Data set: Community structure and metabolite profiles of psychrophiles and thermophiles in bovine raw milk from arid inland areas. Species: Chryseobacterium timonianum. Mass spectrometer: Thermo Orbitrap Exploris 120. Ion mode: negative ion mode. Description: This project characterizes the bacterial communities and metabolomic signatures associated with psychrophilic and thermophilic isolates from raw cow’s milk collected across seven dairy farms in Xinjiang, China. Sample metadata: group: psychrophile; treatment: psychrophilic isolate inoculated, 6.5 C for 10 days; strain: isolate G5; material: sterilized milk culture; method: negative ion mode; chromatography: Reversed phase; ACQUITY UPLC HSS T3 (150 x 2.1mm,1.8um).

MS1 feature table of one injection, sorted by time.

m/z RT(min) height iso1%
117.9288 0.05 3.3e5 -
117.9288 0.09 3.2e5 -
117.9288 0.11 3.1e5 -
116.9287 0.13 2.9e6 -
116.9287 0.17 2.9e6 -
116.9287 0.20 2.8e6 -
117.9289 0.22 3.6e5 -
117.9288 0.26 3.5e5 -
116.9287 0.27 2.8e6 -
117.9288 0.29 3.3e5 -
116.9287 0.31 2.8e6 -
116.9287 0.33 2.7e6 -
117.9288 0.33 3.1e5 -
116.9287 0.35 2.7e6 -
117.9288 0.37 3.1e5 -
116.9287 0.43 2.5e6 -
116.9287 0.47 2.4e6 -
117.9288 0.50 2.9e5 -
116.9287 0.53 2.3e6 -
117.9288 0.53 2.7e5 -
116.9287 0.64 2.1e6 0
273.8915 0.67 1.9e5 -
208.9348 0.72 7.5e5 -
366.8850 0.72 2.2e5 21
314.8939 0.72 2.1e5 25
238.9122 0.73 1.4e6 -
210.9310 0.73 6.9e5 -
288.9080 0.73 4.6e5 -
256.9227 0.73 3.6e5 -
294.8964 0.73 3.5e5 -
272.8929 0.73 2.6e5 -
134.8948 0.73 6.1e6 0
236.9162 0.73 5.5e6 -
290.9036 0.73 4.6e6 -
292.9002 0.73 2.4e6 -
176.9494 0.73 1.9e6 -
212.9264 0.73 1.2e6 -
237.9157 0.73 8.4e5 8
254.9268 0.73 8.3e5 -
178.9451 0.73 8.0e5 -
291.9031 0.73 6.6e5 -
214.9228 0.73 5.0e5 -
234.9205 0.73 3.3e5 -
293.8997 0.73 3.0e5 -
274.8893 0.73 2.3e5 -
177.9490 0.73 2.0e5 -
128.0355 0.74 2.2e6 7
164.8395 0.74 1.1e6 -
162.8427 0.74 9.3e5 -
330.9192 0.74 6.8e5 23
258.8374 0.74 4.5e5 -
198.9544 0.74 4.1e5 -
165.8375 0.74 3.6e5 -
256.8363 0.74 3.5e5 -
163.8405 0.74 3.5e5 -
254.8362 0.74 2.9e5 -
132.0304 0.74 2.8e5 -
230.8015 0.74 2.6e5 -
252.9418 0.74 2.6e5 -
178.8592 0.74 2.3e5 -
199.8052 0.74 2.0e5 -
153.8687 0.74 1.9e5 -
259.0131 0.74 1.9e5 -
191.0563 0.74 1.2e6 7
135.8949 0.74 7.2e5 6
166.8357 0.74 6.0e5 -
256.0941 0.74 5.3e5 9
146.0460 0.74 3.8e5 6
180.8599 0.74 3.6e5 -
132.9004 0.74 3.2e5 -
255.8375 0.74 3.0e5 -
252.8382 0.74 3.0e5 -
238.0836 0.74 2.8e5 13
177.8601 0.74 2.3e5 -
257.8371 0.74 2.3e5 -
168.8322 0.74 2.1e5 -
234.8024 0.74 2.0e5 -
232.8016 0.74 2.0e5 -
136.8919 0.75 2.1e6 -
197.8081 0.75 3.9e5 -
169.0144 0.75 3.7e5 11
170.9971 0.75 3.5e5 -
195.8111 0.75 3.4e5 -
170.0460 0.75 2.6e5 6
213.8799 0.75 2.1e5 -
140.9865 0.76 2.4e5 -
209.9492 0.76 3.3e5 11
112.9552 0.76 2.1e5 -
116.9287 0.77 2.3e5 -
539.1390 0.79 7.4e5 20
453.0921 0.79 1.1e6 15
110.9759 0.79 2.1e5 -
425.0706 0.79 1.9e5 15
377.0857 0.80 9.9e6 14
404.1046 0.80 3.8e6 14
719.2028 0.80 2.5e6 27
549.1678 0.80 6.3e5 20
126.9051 0.80 2.1e5 -
387.1144 0.80 1.1e7 14
499.0799 0.80 4.9e5 21
